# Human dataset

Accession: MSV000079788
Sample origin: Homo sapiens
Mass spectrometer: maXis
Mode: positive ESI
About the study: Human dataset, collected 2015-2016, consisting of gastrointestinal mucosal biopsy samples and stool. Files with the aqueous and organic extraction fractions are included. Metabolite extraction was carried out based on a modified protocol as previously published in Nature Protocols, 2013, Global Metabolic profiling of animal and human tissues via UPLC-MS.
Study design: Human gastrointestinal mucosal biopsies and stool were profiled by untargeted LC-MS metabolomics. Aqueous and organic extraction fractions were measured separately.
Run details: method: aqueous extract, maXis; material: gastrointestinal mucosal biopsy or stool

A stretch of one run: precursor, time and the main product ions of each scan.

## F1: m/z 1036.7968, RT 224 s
| m/z | rel. int. |
|---|---|
| 102.0505 | 13 |
| 227.0609 | 30 |
| 245.0633 | 20 |
| 258.0936 | 15 |
| 288.1086 | 19 |
| 316.0990 | 96 |
| 317.0981 | 21 |
| 387.1325 | 100 |
| 388.1302 | 28 |
| 486.1938 | 14 |

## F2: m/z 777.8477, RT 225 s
| m/z | rel. int. |
|---|---|
| 102.0489 | 23 |
| 133.0558 | 36 |
| 171.1036 | 24 |
| 215.0992 | 23 |
| 227.0563 | 100 |
| 244.0827 | 22 |
| 245.0652 | 33 |
| 288.1052 | 25 |
| 316.1007 | 83 |
| 387.1344 | 44 |

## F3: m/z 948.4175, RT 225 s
| m/z | rel. int. |
|---|---|
| 187.0643 | 10 |
| 227.0560 | 31 |
| 245.0641 | 24 |
| 288.1060 | 19 |
| 301.1364 | 18 |
| 316.0992 | 100 |
| 317.1005 | 16 |
| 387.1342 | 61 |
| 388.1365 | 14 |
| 486.1938 | 9 |

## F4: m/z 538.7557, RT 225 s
| m/z | rel. int. |
|---|---|
| 120.0741 | 17 |
| 129.0963 | 100 |
| 130.1007 | 15 |
| 147.1063 | 17 |
| 173.0800 | 14 |
| 209.0830 | 28 |
| 215.1288 | 14 |
| 226.1075 | 19 |
| 240.1222 | 25 |
| 244.1186 | 19 |

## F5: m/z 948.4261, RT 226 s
| m/z | rel. int. |
|---|---|
| 187.0625 | 11 |
| 217.0717 | 11 |
| 227.0555 | 42 |
| 245.0662 | 24 |
| 288.1053 | 23 |
| 301.1374 | 15 |
| 316.1013 | 100 |
| 317.1042 | 16 |
| 387.1351 | 55 |
| 388.1374 | 12 |

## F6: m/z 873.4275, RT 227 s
| m/z | rel. int. |
|---|---|
| 129.0986 | 37 |
| 286.1295 | 58 |
| 287.1258 | 36 |
| 357.1627 | 89 |
| 470.2406 | 44 |
| 553.2729 | 44 |
| 571.2844 | 45 |
| 739.3242 | 35 |
| 756.3575 | 55 |
| 873.4306 | 100 |

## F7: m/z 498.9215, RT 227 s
| m/z | rel. int. |
|---|---|
| 110.0678 | 74 |
| 129.0972 | 33 |
| 166.0537 | 42 |
| 201.1143 | 50 |
| 209.1322 | 51 |
| 220.0987 | 47 |
| 237.1247 | 100 |
| 240.1222 | 33 |
| 350.2032 | 42 |
| 451.2448 | 36 |

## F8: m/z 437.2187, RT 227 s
| m/z | rel. int. |
|---|---|
| 120.0746 | 59 |
| 143.1101 | 100 |
| 171.1056 | 80 |
| 187.0618 | 71 |
| 215.1322 | 61 |
| 216.0909 | 48 |
| 258.0974 | 78 |
| 286.1278 | 81 |
| 287.1304 | 49 |
| 357.1627 | 61 |

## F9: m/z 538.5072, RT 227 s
| m/z | rel. int. |
|---|---|
| 129.0962 | 100 |
| 155.0745 | 34 |
| 173.0826 | 30 |
| 173.1240 | 46 |
| 199.1004 | 29 |
| 201.1148 | 34 |
| 215.1240 | 31 |
| 217.1262 | 30 |
| 226.1127 | 30 |
| 244.1260 | 35 |

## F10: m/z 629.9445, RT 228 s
| m/z | rel. int. |
|---|---|
| 102.0493 | 27 |
| 129.0968 | 35 |
| 130.0440 | 22 |
| 136.0707 | 34 |
| 148.0541 | 100 |
| 155.0762 | 28 |
| 159.0840 | 100 |
| 201.0787 | 18 |
| 261.1341 | 18 |
| 386.1750 | 20 |

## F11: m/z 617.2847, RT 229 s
| m/z | rel. int. |
|---|---|
| 102.0501 | 41 |
| 120.0748 | 43 |
| 129.0969 | 100 |
| 187.0665 | 57 |
| 201.1147 | 48 |
| 231.0487 | 36 |
| 344.1283 | 50 |
| 415.1607 | 39 |
| 539.9810 | 59 |
| 557.9826 | 36 |

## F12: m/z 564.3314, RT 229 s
| m/z | rel. int. |
|---|---|
| 102.0490 | 26 |
| 129.0980 | 100 |
| 133.0787 | 70 |
| 136.0678 | 31 |
| 147.1039 | 28 |
| 177.1059 | 45 |
| 197.1228 | 34 |
| 213.0743 | 30 |
| 226.1103 | 24 |
| 243.1179 | 34 |

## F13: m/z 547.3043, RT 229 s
| m/z | rel. int. |
|---|---|
| 110.0665 | 71 |
| 120.0730 | 85 |
| 129.0965 | 100 |
| 133.0791 | 68 |
| 158.0870 | 60 |
| 175.1130 | 55 |
| 187.0978 | 67 |
| 201.1125 | 68 |
| 226.1115 | 56 |
| 325.1715 | 55 |

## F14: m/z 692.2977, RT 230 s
| m/z | rel. int. |
|---|---|
| 102.0503 | 39 |
| 110.0647 | 49 |
| 129.0971 | 100 |
| 136.0679 | 53 |
| 226.1442 | 50 |
| 243.0879 | 57 |
| 245.0674 | 65 |
| 326.1900 | 48 |
| 358.1071 | 70 |
| 424.2014 | 44 |

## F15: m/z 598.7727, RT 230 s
| m/z | rel. int. |
|---|---|
| 110.0655 | 61 |
| 120.0748 | 50 |
| 141.0623 | 56 |
| 159.0681 | 34 |
| 187.0630 | 100 |
| 209.0937 | 80 |
| 237.1230 | 28 |
| 258.0957 | 78 |
| 370.1555 | 48 |
| 442.1937 | 30 |

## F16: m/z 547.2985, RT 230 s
| m/z | rel. int. |
|---|---|
| 102.0495 | 43 |
| 110.0685 | 40 |
| 129.0977 | 73 |
| 159.0839 | 41 |
| 198.1157 | 40 |
| 201.1164 | 41 |
| 226.1087 | 100 |
| 227.1149 | 42 |
| 361.2001 | 43 |
| 490.2391 | 66 |

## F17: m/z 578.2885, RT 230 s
| m/z | rel. int. |
|---|---|
| 120.0759 | 52 |
| 129.0965 | 100 |
| 189.0779 | 30 |
| 197.0903 | 33 |
| 200.1296 | 30 |
| 215.1011 | 25 |
| 216.1248 | 38 |
| 270.1311 | 60 |
| 310.1550 | 35 |
| 312.1410 | 28 |

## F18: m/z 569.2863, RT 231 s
| m/z | rel. int. |
|---|---|
| 120.0746 | 17 |
| 129.0981 | 10 |
| 136.0702 | 11 |
| 147.1071 | 8 |
| 157.0923 | 9 |
| 207.1058 | 9 |
| 215.1329 | 14 |
| 244.1529 | 13 |
| 342.1334 | 8 |
| 569.2917 | 100 |

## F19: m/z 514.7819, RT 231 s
| m/z | rel. int. |
|---|---|
| 110.0665 | 64 |
| 120.0762 | 50 |
| 129.0984 | 64 |
| 146.0503 | 22 |
| 187.1052 | 22 |
| 199.1754 | 55 |
| 215.1290 | 100 |
| 226.1395 | 22 |
| 237.1317 | 25 |
| 283.1623 | 21 |

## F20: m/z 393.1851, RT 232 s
| m/z | rel. int. |
|---|---|
| 103.0492 | 25 |
| 110.0671 | 71 |
| 120.0761 | 100 |
| 121.0796 | 18 |
| 130.0795 | 12 |
| 147.1060 | 14 |
| 162.0953 | 13 |
| 212.1110 | 12 |
| 225.0893 | 10 |
| 235.1079 | 24 |

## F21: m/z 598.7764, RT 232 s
| m/z | rel. int. |
|---|---|
| 110.0678 | 27 |
| 120.0762 | 100 |
| 141.0612 | 35 |
| 143.1117 | 35 |
| 171.1062 | 38 |
| 185.0847 | 35 |
| 187.0628 | 23 |
| 209.0922 | 30 |
| 441.2505 | 38 |
| 514.7847 | 24 |

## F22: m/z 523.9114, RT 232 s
| m/z | rel. int. |
|---|---|
| 110.0672 | 100 |
| 120.0756 | 73 |
| 129.0979 | 38 |
| 136.0697 | 35 |
| 167.0885 | 27 |
| 201.1120 | 19 |
| 207.1171 | 21 |
| 235.1104 | 33 |
| 237.1130 | 49 |
| 270.1052 | 20 |

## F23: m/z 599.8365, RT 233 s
| m/z | rel. int. |
|---|---|
| 110.0698 | 63 |
| 120.0781 | 100 |
| 127.0839 | 34 |
| 129.0994 | 33 |
| 136.0731 | 41 |
| 143.1164 | 65 |
| 171.1078 | 43 |
| 185.0864 | 40 |
| 201.1190 | 31 |
| 314.1420 | 32 |

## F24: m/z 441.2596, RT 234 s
| m/z | rel. int. |
|---|---|
| 110.0704 | 63 |
| 120.0783 | 72 |
| 121.0817 | 35 |
| 129.0989 | 100 |
| 136.0346 | 32 |
| 173.1243 | 40 |
| 185.0483 | 35 |
| 201.1184 | 29 |
| 215.1315 | 37 |
| 226.1475 | 47 |

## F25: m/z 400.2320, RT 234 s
| m/z | rel. int. |
|---|---|
| 110.0677 | 18 |
| 120.0788 | 100 |
| 143.1149 | 40 |
| 157.0945 | 35 |
| 172.1030 | 22 |
| 173.1248 | 39 |
| 175.1170 | 17 |
| 185.0890 | 38 |
| 201.1194 | 22 |
| 255.1404 | 21 |

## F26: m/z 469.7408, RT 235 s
| m/z | rel. int. |
|---|---|
| 110.0687 | 100 |
| 120.0787 | 73 |
| 129.0994 | 19 |
| 141.0994 | 26 |
| 169.0944 | 26 |
| 176.1038 | 17 |
| 209.0992 | 29 |
| 262.1307 | 45 |
| 280.1347 | 69 |
| 393.2170 | 20 |

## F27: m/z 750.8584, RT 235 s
| m/z | rel. int. |
|---|---|
| 129.1000 | 52 |
| 213.0816 | 49 |
| 226.1503 | 100 |
| 258.1353 | 47 |
| 284.1188 | 70 |
| 343.2257 | 64 |
| 355.1576 | 54 |
| 456.2021 | 67 |
| 514.2597 | 69 |
| 645.3226 | 52 |

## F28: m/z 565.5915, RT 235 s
| m/z | rel. int. |
|---|---|
| 110.0693 | 47 |
| 129.0998 | 100 |
| 136.0720 | 54 |
| 147.1067 | 31 |
| 187.1051 | 34 |
| 213.0822 | 55 |
| 215.1342 | 48 |
| 226.1159 | 46 |
| 240.1314 | 32 |
| 262.1279 | 32 |

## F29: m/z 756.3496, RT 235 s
| m/z | rel. int. |
|---|---|
| 110.0692 | 82 |
| 129.1000 | 35 |
| 136.0729 | 44 |
| 155.0820 | 27 |
| 213.0824 | 29 |
| 221.0886 | 27 |
| 258.1021 | 26 |
| 329.1425 | 25 |
| 742.3687 | 37 |
| 756.3527 | 100 |

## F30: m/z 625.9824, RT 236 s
| m/z | rel. int. |
|---|---|
| 110.0696 | 8 |
| 129.1010 | 8 |
| 280.1347 | 9 |
| 393.2101 | 7 |
| 478.9820 | 6 |
| 539.9949 | 9 |
| 540.9974 | 12 |
| 622.0121 | 19 |
| 623.0184 | 100 |
| 624.0251 | 30 |

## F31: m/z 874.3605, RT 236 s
| m/z | rel. int. |
|---|---|
| 184.1026 | 9 |
| 212.0950 | 27 |
| 283.1294 | 28 |
| 330.1150 | 32 |
| 331.1136 | 9 |
| 397.1944 | 16 |
| 414.2167 | 100 |
| 415.2208 | 22 |
| 743.2775 | 10 |
| 874.3570 | 23 |

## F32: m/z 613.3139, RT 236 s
| m/z | rel. int. |
|---|---|
| 104.0456 | 3 |
| 113.0692 | 3 |
| 120.0756 | 3 |
| 129.0962 | 3 |
| 141.0953 | 3 |
| 159.0727 | 3 |
| 173.0839 | 2 |
| 187.0958 | 3 |
| 229.1134 | 3 |
| 613.3167 | 100 |

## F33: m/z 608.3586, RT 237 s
| m/z | rel. int. |
|---|---|
| 102.0519 | 45 |
| 120.0778 | 36 |
| 129.0986 | 57 |
| 133.0815 | 100 |
| 136.0720 | 36 |
| 159.0689 | 36 |
| 199.0646 | 36 |
| 213.0745 | 31 |
| 217.0838 | 41 |
| 243.1250 | 36 |

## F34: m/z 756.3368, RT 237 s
| m/z | rel. int. |
|---|---|
| 110.0667 | 100 |
| 129.0978 | 73 |
| 155.0772 | 38 |
| 159.1096 | 44 |
| 173.0867 | 41 |
| 213.0877 | 35 |
| 258.0952 | 50 |
| 315.1037 | 44 |
| 316.0927 | 37 |
| 756.3342 | 53 |

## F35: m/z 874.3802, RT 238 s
| m/z | rel. int. |
|---|---|
| 184.1055 | 9 |
| 212.0985 | 46 |
| 283.1337 | 42 |
| 284.1385 | 15 |
| 330.1245 | 44 |
| 397.1973 | 22 |
| 414.2254 | 100 |
| 415.2298 | 25 |
| 743.2835 | 9 |
| 874.3792 | 19 |

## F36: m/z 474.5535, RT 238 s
| m/z | rel. int. |
|---|---|
| 110.0684 | 39 |
| 120.0796 | 100 |
| 121.0835 | 10 |
| 129.1004 | 11 |
| 131.0808 | 13 |
| 147.1094 | 14 |
| 159.0737 | 13 |
| 187.1411 | 21 |
| 312.1540 | 11 |
| 371.1965 | 18 |

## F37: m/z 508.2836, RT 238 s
| m/z | rel. int. |
|---|---|
| 120.0778 | 57 |
| 127.0853 | 42 |
| 129.0999 | 100 |
| 132.1007 | 39 |
| 155.0771 | 58 |
| 159.0862 | 71 |
| 187.1055 | 38 |
| 201.1203 | 39 |
| 226.1478 | 40 |
| 299.1992 | 37 |

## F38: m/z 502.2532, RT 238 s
| m/z | rel. int. |
|---|---|
| 120.0778 | 42 |
| 129.0999 | 100 |
| 159.0726 | 21 |
| 184.1055 | 16 |
| 187.0680 | 17 |
| 201.1169 | 15 |
| 207.1083 | 17 |
| 213.0841 | 21 |
| 215.1434 | 18 |
| 244.1214 | 26 |

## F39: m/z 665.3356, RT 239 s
| m/z | rel. int. |
|---|---|
| 120.0784 | 61 |
| 171.1110 | 35 |
| 199.1033 | 64 |
| 201.1194 | 15 |
| 221.1089 | 29 |
| 300.1465 | 16 |
| 318.1601 | 100 |
| 319.1631 | 17 |
| 465.2240 | 23 |
| 622.0175 | 22 |

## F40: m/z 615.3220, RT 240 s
| m/z | rel. int. |
|---|---|
| 110.0693 | 32 |
| 129.0989 | 49 |
| 167.0780 | 45 |
| 185.0893 | 50 |
| 201.1185 | 84 |
| 280.1609 | 38 |
| 298.1713 | 55 |
| 387.2153 | 100 |
| 388.2168 | 30 |
| 613.3258 | 47 |

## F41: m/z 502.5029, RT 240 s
| m/z | rel. int. |
|---|---|
| 110.0694 | 27 |
| 120.0804 | 31 |
| 127.0818 | 23 |
| 129.0992 | 100 |
| 132.0762 | 21 |
| 152.0518 | 27 |
| 201.1184 | 24 |
| 213.0846 | 25 |
| 226.1153 | 73 |
| 244.1211 | 24 |

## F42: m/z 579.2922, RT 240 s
| m/z | rel. int. |
|---|---|
| 110.0691 | 100 |
| 120.0793 | 56 |
| 129.0993 | 93 |
| 136.0722 | 99 |
| 166.0583 | 53 |
| 207.1210 | 69 |
| 226.1518 | 54 |
| 235.1124 | 60 |
| 387.1450 | 49 |
| 472.2640 | 59 |

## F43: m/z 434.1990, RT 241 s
| m/z | rel. int. |
|---|---|
| 110.0664 | 83 |
| 119.0434 | 19 |
| 120.0755 | 47 |
| 136.0694 | 100 |
| 166.0532 | 17 |
| 195.0793 | 12 |
| 207.1165 | 14 |
| 212.1058 | 11 |
| 235.1082 | 21 |
| 257.1258 | 12 |

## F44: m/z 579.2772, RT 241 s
| m/z | rel. int. |
|---|---|
| 110.0665 | 69 |
| 120.0754 | 62 |
| 129.0971 | 95 |
| 136.0693 | 100 |
| 187.1012 | 65 |
| 207.1118 | 41 |
| 226.1450 | 61 |
| 235.1063 | 49 |
| 283.1325 | 45 |
| 472.2547 | 50 |

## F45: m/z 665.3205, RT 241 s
| m/z | rel. int. |
|---|---|
| 110.0671 | 45 |
| 120.0761 | 79 |
| 129.0964 | 61 |
| 156.0720 | 28 |
| 171.1058 | 38 |
| 199.1012 | 67 |
| 318.1510 | 91 |
| 465.2111 | 28 |
| 621.9940 | 100 |
| 665.3229 | 33 |

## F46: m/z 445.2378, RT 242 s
| m/z | rel. int. |
|---|---|
| 110.0669 | 100 |
| 120.0723 | 34 |
| 127.0797 | 33 |
| 129.0968 | 65 |
| 143.0753 | 95 |
| 185.0846 | 31 |
| 187.0974 | 26 |
| 191.0741 | 32 |
| 226.1409 | 29 |
| 251.1428 | 26 |

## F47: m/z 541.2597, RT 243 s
| m/z | rel. int. |
|---|---|
| 110.0668 | 77 |
| 120.0760 | 41 |
| 159.0689 | 44 |
| 187.0627 | 100 |
| 209.0959 | 40 |
| 216.0899 | 51 |
| 255.1329 | 74 |
| 258.0964 | 48 |
| 287.1206 | 37 |
| 326.1667 | 47 |

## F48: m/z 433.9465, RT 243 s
| m/z | rel. int. |
|---|---|
| 110.0664 | 84 |
| 119.0443 | 24 |
| 120.0758 | 44 |
| 129.0960 | 31 |
| 136.0697 | 100 |
| 166.0533 | 20 |
| 209.0940 | 19 |
| 235.1059 | 23 |
| 255.1336 | 25 |
| 283.1368 | 16 |

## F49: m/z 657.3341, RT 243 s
| m/z | rel. int. |
|---|---|
| 110.0650 | 11 |
| 120.0740 | 4 |
| 129.0967 | 16 |
| 136.0688 | 6 |
| 183.1405 | 5 |
| 255.1346 | 6 |
| 258.1019 | 4 |
| 326.1624 | 6 |
| 655.3374 | 8 |
| 657.3348 | 100 |

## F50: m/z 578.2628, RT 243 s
| m/z | rel. int. |
|---|---|
| 110.0665 | 30 |
| 120.0761 | 40 |
| 129.0979 | 59 |
| 136.0699 | 100 |
| 155.0760 | 22 |
| 214.1053 | 28 |
| 215.0922 | 22 |
| 217.0924 | 26 |
| 226.1468 | 30 |
| 235.1092 | 34 |

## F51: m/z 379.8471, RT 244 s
| m/z | rel. int. |
|---|---|
| 103.0493 | 26 |
| 104.0484 | 30 |
| 120.0741 | 81 |
| 121.0774 | 39 |
| 129.0954 | 100 |
| 147.1067 | 89 |
| 167.0762 | 33 |
| 185.0834 | 22 |
| 199.0973 | 23 |
| 288.1244 | 25 |

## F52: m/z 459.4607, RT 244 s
| m/z | rel. int. |
|---|---|
| 110.0672 | 100 |
| 120.0759 | 51 |
| 136.0706 | 95 |
| 147.1069 | 17 |
| 166.0541 | 20 |
| 192.0938 | 15 |
| 207.1152 | 19 |
| 235.1085 | 48 |
| 237.1136 | 47 |
| 257.1287 | 14 |

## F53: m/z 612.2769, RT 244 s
| m/z | rel. int. |
|---|---|
| 110.0669 | 30 |
| 120.0759 | 20 |
| 136.0701 | 18 |
| 147.1071 | 10 |
| 166.0544 | 14 |
| 207.1149 | 13 |
| 235.1087 | 36 |
| 237.1138 | 100 |
| 238.1158 | 16 |
| 265.1073 | 30 |

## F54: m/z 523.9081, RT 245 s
| m/z | rel. int. |
|---|---|
| 115.0831 | 50 |
| 120.0754 | 72 |
| 129.0971 | 100 |
| 130.0770 | 47 |
| 136.0680 | 54 |
| 201.1132 | 48 |
| 209.0885 | 43 |
| 226.1477 | 53 |
| 237.1171 | 53 |
| 449.2177 | 43 |

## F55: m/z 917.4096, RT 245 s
| m/z | rel. int. |
|---|---|
| 120.0752 | 20 |
| 235.1093 | 36 |
| 237.1138 | 66 |
| 265.1068 | 65 |
| 412.1675 | 16 |
| 711.8322 | 48 |
| 712.3297 | 34 |
| 712.8292 | 18 |
| 785.3574 | 18 |
| 917.4129 | 100 |

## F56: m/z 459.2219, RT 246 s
| m/z | rel. int. |
|---|---|
| 110.0699 | 100 |
| 120.0788 | 52 |
| 130.0838 | 14 |
| 136.0736 | 85 |
| 166.0580 | 22 |
| 195.0846 | 13 |
| 207.1198 | 15 |
| 235.1143 | 40 |
| 237.1191 | 41 |
| 257.1349 | 14 |

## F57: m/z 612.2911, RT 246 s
| m/z | rel. int. |
|---|---|
| 110.0695 | 36 |
| 120.0785 | 18 |
| 136.0729 | 21 |
| 166.0578 | 13 |
| 207.1202 | 11 |
| 235.1141 | 28 |
| 237.1197 | 100 |
| 238.1210 | 14 |
| 265.1132 | 25 |
| 589.3184 | 9 |

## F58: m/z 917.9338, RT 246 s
| m/z | rel. int. |
|---|---|
| 207.1202 | 29 |
| 235.1134 | 49 |
| 237.1181 | 94 |
| 265.1123 | 72 |
| 266.1171 | 21 |
| 711.8455 | 80 |
| 712.3434 | 44 |
| 712.8460 | 33 |
| 785.3742 | 22 |
| 917.9348 | 100 |

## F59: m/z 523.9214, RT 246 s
| m/z | rel. int. |
|---|---|
| 120.0789 | 47 |
| 129.0991 | 100 |
| 136.0755 | 38 |
| 147.1077 | 51 |
| 201.1208 | 59 |
| 226.1559 | 30 |
| 227.0987 | 34 |
| 235.1090 | 27 |
| 237.1190 | 41 |
| 513.2573 | 27 |

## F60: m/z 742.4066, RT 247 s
| m/z | rel. int. |
|---|---|
| 129.1000 | 100 |
| 155.0820 | 47 |
| 181.0952 | 39 |
| 187.0708 | 42 |
| 201.1181 | 46 |
| 205.1155 | 84 |
| 229.1150 | 58 |
| 517.7937 | 38 |
| 552.3453 | 41 |
| 640.3605 | 42 |
